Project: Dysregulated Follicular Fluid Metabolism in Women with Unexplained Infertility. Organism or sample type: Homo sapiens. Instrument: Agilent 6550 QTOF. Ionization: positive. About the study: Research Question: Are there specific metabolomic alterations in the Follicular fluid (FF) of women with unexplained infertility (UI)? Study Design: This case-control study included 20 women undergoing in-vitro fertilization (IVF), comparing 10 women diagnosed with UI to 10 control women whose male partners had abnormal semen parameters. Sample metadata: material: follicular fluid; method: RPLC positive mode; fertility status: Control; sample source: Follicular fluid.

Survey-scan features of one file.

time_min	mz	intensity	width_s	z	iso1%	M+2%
8.17	576.349	5.4e3	23	-	-	-
8.17	548.242	5.3e3	23	-	-	-
8.17	301.211	4.4e3	27	-	-	-
8.17	443.202	4.1e3	14	-	-	-
8.17	217.191	3.7e3	53	-	-	-
8.17	431.217	3.6e3	69	-	-	-
8.17	388.335	3.4e3	17	-	-	-
8.23	423.326	1.5e4	29	-	-	-
8.23	433.324	1.5e4	56	1	32	-
8.23	269.186	1.4e4	35	-	-	-
8.23	584.350	1.2e4	16	-	-	-
8.23	427.279	1.1e4	42	-	-	-
8.23	284.290	8.7e3	41	-	-	-
8.23	586.826	8.6e3	13	-	-	-
8.23	529.235	6.3e3	26	-	-	-
8.23	305.242	6.2e3	42	-	-	-
8.23	461.216	6.1e3	16	-	-	-
8.23	569.299	5.5e3	23	-	-	-
8.23	311.250	4.5e3	45	-	-	-
8.23	307.186	3.8e3	17	-	-	-
8.23	377.275	3.3e3	20	-	-	-
8.23	267.131	3.2e3	23	-	-	-
8.29	321.236	1.3e4	36	-	-	-
8.29	381.310	1.1e4	35	-	-	-
8.29	256.296	1.1e4	32	-	-	-
8.29	319.222	9.7e3	42	-	-	-
8.29	342.295	9.6e3	29	-	-	-
8.29	511.301	9.0e3	26	-	-	-
8.29	492.299	8.7e3	42	-	-	-
8.29	583.249	8.1e3	36	-	-	-
8.29	560.334	8.0e3	29	-	-	-
8.29	325.224	7.8e3	19	-	-	-
8.29	539.277	7.1e3	27	-	-	-
8.29	341.264	6.7e3	29	-	-	-
8.29	462.386	6.5e3	23	-	-	-
8.29	429.220	5.9e3	13	-	-	-
8.29	329.169	5.1e3	55	-	-	-
8.29	356.218	4.9e3	13	-	-	-
8.29	506.277	4.7e3	16	-	-	-
8.29	340.279	4.5e3	32	-	-	-
